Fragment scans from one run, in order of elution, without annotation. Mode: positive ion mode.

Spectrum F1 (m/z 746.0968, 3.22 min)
108.0426/68; 136.0609/368; 150.0549/402; 151.0577/63; 178.0845/58; 204.0661/80; 284.0289/77; 302.0417/999; 303.0414/169; 312.0465/57; 320.0527/305; 321.0551/71; 400.0195/101; 410.0222/134

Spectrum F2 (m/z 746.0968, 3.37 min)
108.0446/101; 136.0613/407; 137.0602/75; 150.0546/335; 204.0620/86; 276.0581/80; 302.0414/999; 303.0442/124; 312.0519/38; 320.0499/302; 321.0554/46; 400.0174/100; 410.0213/61; 594.0238/41

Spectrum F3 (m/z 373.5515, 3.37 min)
108.0443/402; 109.0505/72; 119.0359/155; 136.0617/999; 136.9298/34; 137.0624/132; 148.0479/31; 150.0572/58; 159.0592/34; 176.0732/47; 204.0654/58; 222.0807/48; 284.0316/43; 302.0388/36

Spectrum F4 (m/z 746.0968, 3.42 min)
108.0422/87; 136.0615/606; 150.0544/341; 176.9954/57; 178.0844/76; 204.0638/169; 276.0636/69; 302.0423/999; 303.0460/181; 312.0458/72; 320.0513/376; 330.0570/47; 400.0159/154; 410.0261/66

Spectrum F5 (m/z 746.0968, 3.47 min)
108.0443/145; 136.0609/359; 150.0531/336; 151.0592/64; 178.0838/51; 204.0631/76; 302.0415/999; 303.0465/172; 312.0457/57; 320.0536/369; 321.0562/79; 400.0177/100; 410.0202/93; 428.0340/62

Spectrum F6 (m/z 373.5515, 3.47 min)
108.0442/325; 109.0490/49; 119.0362/68; 120.0773/21; 125.0686/50; 136.0616/999; 136.9286/25; 137.0625/102; 148.0379/33; 204.0647/38; 302.0392/26; 312.0439/25

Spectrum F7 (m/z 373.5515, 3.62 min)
106.0310/23; 108.0446/354; 109.0474/35; 119.0333/144; 120.0368/21; 123.0528/28; 136.0609/999; 137.0649/64; 160.0706/24; 204.0653/45; 214.0602/21; 302.0445/37

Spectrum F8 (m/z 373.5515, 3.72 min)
104.0514/23; 108.0442/369; 109.0478/56; 111.0474/26; 119.0342/134; 120.0375/40; 125.0703/44; 130.0652/28; 136.0613/999; 137.0623/102; 148.0396/52; 178.0860/31; 186.0515/33; 204.0671/62

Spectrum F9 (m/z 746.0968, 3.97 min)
108.0456/74; 136.0612/481; 150.0546/377; 178.0846/50; 204.0666/69; 276.0593/50; 302.0420/999; 303.0451/137; 312.0446/55; 320.0521/278; 321.0465/67; 400.0121/81; 410.0259/49; 594.0165/52

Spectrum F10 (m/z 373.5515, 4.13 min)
106.0623/26; 107.0422/24; 108.0438/395; 109.0446/30; 119.0322/47; 122.0567/24; 125.0690/63; 136.0615/999; 137.0622/117; 148.0424/33; 176.9928/24; 204.0632/45; 302.0424/28; 320.0591/23

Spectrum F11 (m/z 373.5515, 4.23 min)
108.0438/335; 119.0341/136; 121.0466/30; 125.0669/44; 136.0606/999; 137.0609/65; 148.0430/23; 158.0654/34; 159.0615/27; 176.9973/23; 216.8982/51; 240.0942/22; 302.0462/22; 320.0501/41

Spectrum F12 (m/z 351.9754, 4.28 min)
118.9132/187; 140.9504/142; 152.0817/158; 152.9004/899; 162.8761/143; 178.0841/271; 202.9039/942; 214.8572/971; 215.8569/314; 220.9173/483; 232.8717/999; 233.8658/492; 254.8260/171; 276.8346/123

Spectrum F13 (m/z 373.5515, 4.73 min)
108.0435/227; 109.0466/47; 119.0334/156; 136.0598/999; 137.0667/73; 148.0495/33; 204.0680/54; 222.0708/32; 312.0450/29

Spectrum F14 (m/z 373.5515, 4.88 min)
108.0441/500; 109.0463/25; 119.0377/62; 120.0753/40; 123.0570/52; 124.0441/28; 136.0619/999; 137.0619/132; 176.9952/29; 204.0653/34; 254.8358/23; 256.8338/25; 284.0204/22; 336.7978/27

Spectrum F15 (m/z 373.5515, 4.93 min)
106.0632/30; 108.0435/290; 119.0315/113; 122.0581/45; 125.0696/24; 130.0630/24; 136.0609/999; 136.9263/27; 137.0635/148; 138.0550/32; 148.0405/39; 148.0711/38; 176.9943/33; 287.8434/23

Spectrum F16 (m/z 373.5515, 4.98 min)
106.0659/35; 108.0431/553; 109.0440/44; 119.0363/107; 120.0376/46; 131.0629/35; 136.0611/999; 137.0629/139; 150.0523/85; 158.0655/28; 176.9942/36; 204.0698/34; 255.8187/32; 302.0381/41

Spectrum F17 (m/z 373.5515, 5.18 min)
107.0351/31; 108.0435/398; 109.0518/48; 119.0339/127; 122.9457/37; 123.0513/40; 125.0695/40; 130.0639/41; 136.0618/999; 137.0654/201; 150.0546/46; 159.0585/35; 176.0723/36; 176.9950/33

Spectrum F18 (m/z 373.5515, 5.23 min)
108.0445/455; 109.0513/35; 119.0360/148; 122.0561/31; 125.0701/55; 134.0651/34; 136.0614/999; 137.0606/48; 177.0708/32; 204.0629/30; 208.9783/34; 232.0799/36; 240.0768/36; 280.8828/45

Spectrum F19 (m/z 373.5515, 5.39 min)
108.0441/418; 109.0452/60; 119.0336/154; 120.0356/33; 125.0703/100; 136.0612/999; 136.9360/36; 137.0617/36; 148.0704/32; 176.0672/29; 198.8918/33; 203.0768/32; 204.0750/70; 205.0559/33

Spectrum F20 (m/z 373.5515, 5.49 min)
106.0293/66; 108.0449/456; 109.0457/52; 119.0369/97; 130.0647/76; 132.0818/39; 136.0612/999; 137.0636/204; 148.0417/45; 159.0390/38; 176.9907/56; 204.0697/114; 235.1122/38; 284.0216/44

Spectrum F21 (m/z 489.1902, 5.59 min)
100.0994/999; 136.0599/141; 253.1029/141; 281.1064/531; 282.1121/185; 283.1208/391; 295.1167/184; 297.1052/276; 309.1300/186; 310.1392/879; 311.1439/153; 375.1051/153; 473.1961/641; 474.2040/207

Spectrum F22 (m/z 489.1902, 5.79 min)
100.0967/712; 136.0616/907; 137.0665/472; 232.8746/423; 252.0997/422; 254.0764/330; 281.1027/411; 283.1209/854; 284.1148/323; 297.0950/703; 310.1359/579; 329.8896/880; 347.7799/315; 473.1899/999

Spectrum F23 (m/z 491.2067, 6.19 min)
100.0992/999; 136.0538/463; 237.0734/428; 238.1020/550; 253.1161/496; 281.1101/406; 283.1215/360; 284.1131/405; 310.1338/434; 313.1617/352; 377.1307/533; 464.7419/640; 473.1931/928; 475.1883/770

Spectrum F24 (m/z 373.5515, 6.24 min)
108.0427/301; 109.0458/35; 119.0345/121; 120.0459/37; 125.0709/36; 130.0638/34; 136.0619/999; 137.0583/69; 151.0569/33; 159.0708/64; 176.9972/82; 270.8098/47; 279.8852/34; 302.0348/37

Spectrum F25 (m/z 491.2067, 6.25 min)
100.0972/999; 136.0638/484; 177.0285/243; 189.0511/242; 199.1107/164; 249.8686/192; 267.0913/157; 281.1021/562; 293.0571/157; 310.1273/245; 312.1594/224; 314.1280/286; 434.2233/237; 474.1849/307

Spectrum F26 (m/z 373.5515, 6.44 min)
106.0647/55; 108.0447/321; 116.0454/69; 119.0352/115; 119.0768/26; 121.0526/26; 136.0617/999; 137.0590/68; 148.0534/35; 150.0507/56; 169.0551/44; 176.9902/39; 274.8424/39; 302.0382/31

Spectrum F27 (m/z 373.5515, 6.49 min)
108.0423/403; 109.0474/39; 116.0519/37; 119.0355/90; 125.0717/31; 136.0623/999; 137.0651/213; 146.0834/44; 148.0679/46; 162.0519/40; 190.0679/42; 204.0632/59; 209.0933/33; 271.1043/32

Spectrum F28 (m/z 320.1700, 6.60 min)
121.0257/205; 121.0477/189; 125.0593/220; 149.0605/131; 159.8925/462; 180.8888/174; 183.9078/277; 184.8914/322; 190.8453/159; 197.8539/120; 202.9058/999; 214.8632/149; 220.9142/214; 239.0852/190

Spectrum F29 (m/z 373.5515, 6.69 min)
108.0434/233; 109.0519/103; 119.0334/72; 123.0486/40; 124.0743/49; 134.0539/49; 136.0603/999; 150.0892/35; 178.0692/40; 186.0806/45; 198.8858/47; 204.0661/56; 216.9167/38; 270.8185/35

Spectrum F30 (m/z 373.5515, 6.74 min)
103.0536/40; 107.0641/34; 108.0434/524; 119.0307/102; 122.9785/54; 136.0617/999; 137.0633/59; 149.0976/53; 163.9534/27; 178.0708/35; 280.8835/28; 284.0297/41; 297.1072/30; 302.0443/47

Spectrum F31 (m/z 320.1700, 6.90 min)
100.0448/999; 140.9462/465; 153.9031/407; 166.0753/475; 175.0563/240; 176.8794/233; 180.8908/252; 182.9128/245; 183.9051/152; 184.8956/898; 202.9037/964; 220.9189/803; 229.8607/335; 261.8989/322

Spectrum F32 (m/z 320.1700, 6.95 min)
100.0443/202; 112.9672/124; 121.0323/326; 136.0553/271; 152.8979/690; 168.8928/155; 184.8926/216; 186.9059/191; 202.9056/999; 203.8416/169; 215.8641/562; 240.8510/131; 262.8848/156; 282.8665/188

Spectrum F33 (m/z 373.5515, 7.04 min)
108.0438/347; 122.0579/53; 123.0544/25; 124.0692/37; 125.0686/44; 130.0658/50; 131.0680/43; 136.0607/999; 137.0622/132; 150.0475/47; 159.0742/26; 204.0590/23; 261.8938/29; 320.0468/43

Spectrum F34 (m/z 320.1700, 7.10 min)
138.1070/112; 152.8969/272; 160.8780/94; 160.9152/323; 162.8983/81; 178.8813/93; 184.8986/170; 190.8455/274; 202.9068/999; 213.1050/197; 216.8559/142; 220.9161/412; 232.8647/134; 256.8186/165

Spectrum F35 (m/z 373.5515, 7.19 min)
107.0351/44; 108.0435/314; 119.0342/137; 120.0350/47; 122.0571/41; 123.0573/42; 125.0674/44; 130.0627/57; 136.0611/999; 137.0600/136; 148.0305/64; 178.0643/37; 204.0607/68; 321.0526/41

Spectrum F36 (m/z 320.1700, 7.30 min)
126.9394/250; 140.9619/391; 152.8998/226; 160.9070/488; 172.1066/397; 177.0643/378; 184.8936/670; 192.8414/220; 200.9285/254; 202.9033/999; 211.8820/155; 214.8358/268; 231.8699/424; 296.7955/151

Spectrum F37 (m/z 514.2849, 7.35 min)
100.0457/999; 110.0727/148; 110.0988/102; 123.0975/137; 192.9876/117; 203.0727/80; 217.8235/71; 239.1185/156; 311.8283/70; 312.9203/204; 332.1624/111; 356.3019/226; 390.7508/276; 455.2646/60

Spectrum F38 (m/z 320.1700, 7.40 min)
112.0016/165; 125.0588/213; 152.9001/111; 158.9643/117; 159.9044/342; 181.0643/242; 184.9022/190; 191.8761/294; 200.9212/285; 202.9058/999; 215.8726/118; 218.8892/100; 227.8626/114; 246.1039/107

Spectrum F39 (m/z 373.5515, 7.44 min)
108.0430/358; 110.0653/27; 119.0334/73; 124.0351/24; 125.0669/23; 131.0658/28; 134.0319/37; 136.0604/999; 146.0595/26; 176.0691/47; 204.0628/131; 214.0790/37; 231.8617/23; 352.7414/23

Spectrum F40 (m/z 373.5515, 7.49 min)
106.0617/42; 108.0448/277; 109.0464/111; 118.0620/43; 119.0338/65; 123.0602/80; 136.0606/999; 137.0600/58; 150.0519/66; 176.0713/32; 176.9870/42; 204.0632/83; 280.8836/38; 287.8433/34

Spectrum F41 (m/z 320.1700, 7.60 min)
100.0417/520; 107.0361/161; 111.0773/154; 118.9122/159; 124.8799/180; 125.0554/258; 132.9220/195; 140.9471/143; 169.9008/158; 184.9079/182; 202.9058/999; 214.8559/265; 220.9239/328; 244.8748/398

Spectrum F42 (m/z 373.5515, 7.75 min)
105.0652/27; 108.0452/288; 109.0446/68; 117.0559/30; 119.0354/116; 125.0659/71; 136.0614/999; 137.0650/37; 137.1317/34; 149.0162/31; 161.0811/32; 182.9032/26; 276.8734/25; 302.0411/47

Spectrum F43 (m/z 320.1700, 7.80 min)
100.0479/190; 107.0821/360; 111.9779/325; 141.9092/172; 143.8719/293; 147.8940/171; 152.9032/444; 159.8979/225; 161.8876/293; 184.9039/192; 196.8751/279; 202.9055/999; 214.8648/269; 215.8678/193

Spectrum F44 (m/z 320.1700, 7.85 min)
100.0451/338; 108.0699/81; 110.0601/254; 122.9401/156; 134.8879/103; 169.0762/92; 175.0739/126; 184.8988/450; 188.9212/118; 189.9289/231; 190.8457/91; 202.9043/999; 214.8550/134; 256.8234/170

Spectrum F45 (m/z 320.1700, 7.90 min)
119.0845/219; 125.0581/232; 131.0016/105; 140.9123/141; 155.9087/390; 156.0898/122; 184.9000/612; 186.0074/344; 197.0714/122; 202.9066/999; 204.8566/147; 206.8248/292; 212.8573/276; 220.9209/529

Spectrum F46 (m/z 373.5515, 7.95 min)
105.0647/45; 108.0447/383; 109.0500/96; 121.0448/39; 125.0718/52; 136.0610/999; 137.0606/101; 148.0402/86; 148.0770/42; 150.0536/92; 151.0537/40; 159.0671/45; 204.0563/43; 205.0646/56

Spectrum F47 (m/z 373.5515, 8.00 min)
103.0503/29; 106.0296/50; 108.0426/513; 119.0343/50; 122.0530/49; 125.0766/53; 136.0611/999; 137.0709/101; 138.0584/43; 141.0524/48; 148.0341/24; 149.0278/55; 159.0668/30; 204.0615/47

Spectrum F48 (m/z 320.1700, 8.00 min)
114.8893/83; 114.9484/110; 123.0749/166; 133.0945/296; 144.9470/90; 156.8559/109; 159.9176/90; 171.0678/88; 183.9037/120; 184.8929/319; 197.8504/149; 202.9091/999; 221.2016/78; 246.8943/172

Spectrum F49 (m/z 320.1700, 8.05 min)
101.0502/170; 125.0579/531; 125.0866/183; 152.9022/845; 159.8896/169; 182.9257/510; 196.9619/243; 198.9101/388; 201.9396/460; 202.9083/999; 220.9157/705; 247.1279/332; 256.8481/137; 296.8029/470

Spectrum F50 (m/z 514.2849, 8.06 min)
100.0427/200; 122.0578/120; 136.0559/250; 203.0140/394; 224.8600/153; 284.0937/165; 299.7984/200; 309.1563/999; 309.3616/61; 312.0464/661; 312.1028/129; 315.1779/148; 336.7666/67; 367.7823/122

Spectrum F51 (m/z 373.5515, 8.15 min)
108.0435/367; 109.0560/41; 119.0315/88; 136.0615/999; 137.0625/84; 139.0029/37; 150.0541/160; 158.9822/42; 160.0363/46; 185.0467/59; 204.0656/83; 219.0676/36; 284.0440/58; 302.0361/47

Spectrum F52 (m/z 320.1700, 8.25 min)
101.0588/110; 123.0702/291; 142.0764/231; 150.9599/89; 152.9064/115; 164.9161/168; 171.0591/130; 184.8982/394; 199.8648/291; 202.9051/999; 204.8696/131; 220.9102/101; 240.8361/100; 279.1375/127

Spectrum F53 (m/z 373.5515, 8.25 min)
105.0723/66; 106.0600/64; 108.0440/518; 114.0912/61; 116.0668/48; 116.1077/172; 119.0348/152; 130.0652/47; 133.0482/49; 136.0631/999; 148.0754/70; 158.1141/113; 216.8927/57; 320.0245/44

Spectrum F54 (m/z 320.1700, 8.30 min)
100.0461/999; 101.0401/371; 101.0689/121; 125.0589/510; 152.9042/185; 159.9120/123; 182.9058/449; 184.9008/252; 200.9180/235; 201.0506/353; 202.9073/726; 211.8450/249; 232.8618/480; 244.8729/159

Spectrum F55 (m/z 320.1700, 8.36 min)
100.0464/293; 103.9588/58; 110.9863/64; 125.0602/320; 132.9009/55; 140.9491/365; 144.9014/88; 152.0831/52; 152.9031/121; 158.8952/114; 200.9246/122; 202.9072/999; 222.9191/107; 240.8272/55

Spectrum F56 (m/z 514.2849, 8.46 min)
100.0156/59; 100.0451/999; 103.0358/107; 117.0504/410; 167.0958/65; 230.0825/83; 258.8423/294; 309.7677/160; 351.7825/247; 360.8117/68; 378.1398/68; 402.8165/267; 454.1690/123; 506.7943/130

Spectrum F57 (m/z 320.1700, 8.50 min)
100.0474/370; 111.0007/220; 130.0597/179; 136.9204/164; 137.0584/174; 147.0794/197; 152.9010/264; 169.9020/167; 183.9088/139; 202.9094/999; 202.9603/365; 207.1005/161; 220.8683/169; 220.9153/942

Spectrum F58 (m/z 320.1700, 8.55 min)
100.0463/324; 100.9301/436; 107.0456/184; 112.1095/470; 125.0563/647; 130.8832/278; 136.9759/94; 159.9055/172; 176.9262/625; 184.8901/216; 186.9109/364; 202.8997/999; 203.2028/93; 256.8170/170

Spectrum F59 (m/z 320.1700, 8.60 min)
100.0440/557; 111.0381/310; 125.0609/648; 136.0628/125; 149.0603/227; 149.0874/184; 171.0709/210; 183.0437/120; 183.1068/386; 184.8900/151; 202.9056/999; 214.8461/210; 216.8719/145; 291.8979/115

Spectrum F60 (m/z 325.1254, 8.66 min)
120.9477/816; 163.9228/536; 178.0769/648; 187.8671/571; 190.9979/639; 192.0681/499; 198.7921/649; 198.8733/999; 198.9894/324; 202.9041/407; 205.0612/253; 215.8538/272; 220.9331/252; 263.8879/285

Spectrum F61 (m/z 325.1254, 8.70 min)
108.9666/381; 109.9632/453; 136.9187/186; 147.0877/471; 154.8924/299; 164.0883/381; 176.8842/407; 180.9452/482; 192.0612/341; 202.9063/912; 204.9162/430; 220.9157/999; 232.8543/278; 238.8670/231

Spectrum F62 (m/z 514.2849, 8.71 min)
100.0491/999; 105.0653/306; 123.0463/496; 134.0939/964; 136.0596/331; 161.0695/289; 194.0693/317; 249.1419/257; 272.8567/232; 299.7936/581; 398.9077/497; 433.7508/252; 451.2751/241; 457.0306/229

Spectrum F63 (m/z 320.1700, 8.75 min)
100.0444/999; 112.8986/400; 119.9737/193; 121.0618/359; 122.9131/236; 136.0423/97; 143.0272/107; 153.0564/243; 173.0941/100; 176.0692/215; 202.9085/246; 206.8132/100; 218.8696/84; 220.9178/317

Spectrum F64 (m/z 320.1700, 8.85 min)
100.0492/526; 110.0207/112; 140.0060/413; 140.9299/193; 151.8909/184; 154.9079/152; 184.8931/595; 186.9107/264; 197.8547/178; 202.9082/999; 220.9381/174; 231.8515/201; 256.8131/162; 258.8220/180

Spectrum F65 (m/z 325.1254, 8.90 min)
104.0579/115; 106.9622/91; 124.1118/209; 127.8711/456; 136.9224/546; 148.9516/281; 152.9082/114; 179.0613/132; 186.9042/235; 188.9125/105; 189.8693/120; 202.9080/999; 220.9098/338; 250.3147/204

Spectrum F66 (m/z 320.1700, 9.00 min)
100.0466/999; 114.8763/407; 126.0599/438; 128.8751/299; 134.8900/470; 150.0543/386; 158.9166/775; 171.1143/211; 184.8921/165; 186.9168/378; 197.8527/180; 200.9191/652; 202.9070/429; 204.9226/247

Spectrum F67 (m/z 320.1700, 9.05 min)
100.0485/999; 107.0850/277; 125.0627/86; 132.9587/166; 136.9273/179; 142.9100/154; 144.9702/67; 152.9067/443; 180.9672/75; 185.0494/352; 189.9371/55; 202.9122/311; 215.8661/652; 220.9174/97

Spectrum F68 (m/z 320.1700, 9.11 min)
100.0456/999; 104.9390/247; 116.0655/256; 125.0551/349; 136.9283/129; 138.9760/188; 159.8940/206; 161.1089/147; 180.9420/94; 186.9097/92; 198.9282/159; 202.9064/606; 203.1433/81; 204.9107/125

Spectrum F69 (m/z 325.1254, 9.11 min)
135.0426/308; 136.0625/247; 138.0850/400; 140.9447/237; 174.9785/176; 190.0861/588; 194.8766/349; 202.9050/999; 214.8253/194; 219.8614/333; 220.9230/854; 232.8648/311; 270.0651/215; 274.0961/157

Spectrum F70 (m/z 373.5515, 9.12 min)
108.0443/529; 109.0508/33; 110.9490/41; 119.0338/226; 125.0645/31; 126.0701/33; 133.0558/108; 136.0613/999; 137.0574/153; 171.8583/55; 198.8931/57; 199.1034/30; 204.0638/83; 240.0899/87

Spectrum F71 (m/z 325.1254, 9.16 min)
116.8928/279; 119.0824/176; 162.0513/202; 182.9598/104; 202.9038/999; 203.0720/41; 207.1172/110; 207.8933/138; 219.0333/79; 220.9169/71; 237.1466/169; 245.8638/36; 248.0739/107; 262.8811/81

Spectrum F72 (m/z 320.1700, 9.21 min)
100.0487/649; 101.0478/180; 122.9509/200; 145.0047/151; 168.9931/200; 171.0649/145; 200.9171/152; 202.9110/999; 204.9085/150; 215.8698/115; 220.9115/540; 228.8833/171; 231.8565/121; 260.8599/350

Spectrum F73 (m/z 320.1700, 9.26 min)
100.0476/431; 100.9412/59; 101.1057/100; 113.8726/234; 113.9081/380; 118.9174/77; 145.1486/67; 160.9541/59; 176.9531/295; 202.9011/999; 237.8204/213; 237.8671/63; 242.8798/128; 287.9987/89

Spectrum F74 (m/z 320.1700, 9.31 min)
100.0430/999; 122.9591/200; 136.9137/124; 140.9108/396; 146.9081/245; 162.9005/186; 166.8510/106; 176.8807/303; 183.0293/158; 183.9057/125; 190.0762/154; 202.9101/519; 214.8391/107; 220.9179/521

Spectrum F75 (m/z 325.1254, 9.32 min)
103.0500/248; 121.0646/280; 144.8625/291; 151.8916/248; 154.8991/189; 184.9025/999; 200.9189/180; 202.9065/768; 212.8610/304; 214.8549/303; 220.9167/488; 262.8701/193; 291.8219/465; 303.7225/284

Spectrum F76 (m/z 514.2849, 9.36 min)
100.0464/999; 118.0528/300; 148.0433/77; 152.0801/158; 204.0548/471; 204.1176/82; 224.8716/108; 277.1246/84; 312.8657/71; 346.8989/428; 358.8239/193; 362.9183/92; 393.2009/96; 443.1850/199

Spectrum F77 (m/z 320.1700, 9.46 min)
100.0460/150; 100.0714/75; 101.0506/229; 140.8387/999; 140.9808/102; 141.0070/79; 147.0084/287; 180.8189/79; 182.9032/241; 184.9039/206; 202.9124/116; 214.8611/57; 215.8659/104; 220.9220/97

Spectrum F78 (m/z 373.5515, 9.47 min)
102.0429/29; 108.0447/243; 114.0586/73; 119.0342/136; 122.0541/43; 136.0603/999; 137.0649/91; 149.0240/49; 150.0575/53; 198.8939/35; 214.8635/30; 216.8920/44; 280.8842/33; 284.0344/29

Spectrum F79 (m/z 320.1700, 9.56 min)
100.0478/999; 108.9643/191; 122.9432/127; 124.9873/211; 160.8712/114; 161.0650/105; 169.0487/99; 183.9076/208; 184.8939/145; 200.9232/108; 202.9100/496; 220.9185/433; 232.8671/303; 292.7914/191

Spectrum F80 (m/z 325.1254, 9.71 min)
112.0471/734; 136.8793/227; 137.0149/284; 145.0987/146; 150.9117/104; 156.8701/174; 165.2000/51; 169.8752/185; 188.8423/141; 202.9066/999; 204.9067/422; 204.9581/112; 220.9147/637; 221.0902/61

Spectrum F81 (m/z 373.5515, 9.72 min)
108.0426/305; 119.0323/100; 123.0520/60; 124.0322/44; 136.0602/999; 136.9369/59; 137.0614/119; 149.0464/37; 178.0711/87; 189.0527/46; 204.0556/83; 205.0638/77; 206.8293/57; 214.0760/46

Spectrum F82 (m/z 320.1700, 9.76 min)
100.0473/999; 100.1285/104; 112.9266/148; 119.0911/112; 126.9447/134; 139.0264/117; 148.0822/163; 149.0255/188; 161.0512/330; 197.8626/195; 198.8944/201; 202.9051/143; 212.8504/367; 220.9229/260

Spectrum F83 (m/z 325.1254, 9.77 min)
122.9410/80; 151.8933/125; 156.8766/42; 173.1016/128; 176.0714/54; 176.1461/51; 176.8698/81; 186.9080/49; 202.9027/999; 212.8808/73; 220.9176/608; 262.8787/62; 282.8889/73; 311.7921/222

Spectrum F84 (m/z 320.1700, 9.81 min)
100.0450/999; 100.9894/311; 101.0513/160; 120.9918/262; 128.9000/168; 134.0849/220; 150.0787/293; 150.9120/133; 152.9004/185; 158.9160/131; 188.9017/365; 202.9046/596; 220.9109/480; 223.8523/145

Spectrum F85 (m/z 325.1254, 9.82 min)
118.9195/322; 136.9294/132; 146.9090/293; 158.8736/221; 161.0991/178; 176.9289/169; 177.0905/326; 184.8901/221; 202.9044/999; 204.9221/312; 214.8533/483; 222.9524/138; 232.8626/280; 256.8321/146

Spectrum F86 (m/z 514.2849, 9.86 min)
100.0494/999; 215.1310/95; 230.9222/274; 239.8366/113; 264.8177/147; 278.8266/94; 281.8108/347; 303.7821/148; 316.8105/98; 370.7778/110; 375.7527/408; 377.6658/69; 410.0441/386; 485.7536/316

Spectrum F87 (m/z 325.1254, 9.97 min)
109.0607/131; 139.9346/140; 152.8958/299; 156.8854/85; 160.9918/144; 184.8983/222; 196.9131/227; 200.9179/224; 202.9152/999; 213.0647/177; 220.9096/162; 224.0815/123; 232.8683/416; 277.8470/157

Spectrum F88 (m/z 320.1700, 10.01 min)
100.0461/999; 103.9467/300; 106.9411/138; 107.0801/179; 150.8610/147; 159.9012/161; 161.8903/211; 164.0674/287; 171.0695/135; 175.0727/205; 193.8426/335; 202.9071/839; 203.1531/178; 218.9444/220

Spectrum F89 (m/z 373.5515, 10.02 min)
107.0462/48; 108.0439/224; 122.0554/56; 136.0614/999; 137.0618/177; 150.0477/67; 159.0599/36; 204.0527/41; 212.8656/41; 254.9050/34; 262.8773/52; 265.0195/52; 280.8896/109; 294.8356/38

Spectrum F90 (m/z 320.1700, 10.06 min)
100.0469/999; 107.0480/372; 113.8544/158; 125.0610/385; 152.8990/375; 161.9851/430; 172.8934/297; 173.9063/158; 182.9092/292; 184.8947/416; 200.9110/258; 202.9057/500; 220.9153/550; 256.8103/262

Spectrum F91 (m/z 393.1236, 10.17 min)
136.0624/559; 228.0957/181; 232.8748/145; 249.8245/257; 255.0792/154; 256.0906/566; 257.0889/153; 266.0839/165; 269.1051/187; 282.8717/249; 284.1186/298; 287.8170/249; 335.0432/296; 365.0894/999

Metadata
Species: Homo sapiens
Mass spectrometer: 6530 QTOF
Run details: time: 1 h
Study: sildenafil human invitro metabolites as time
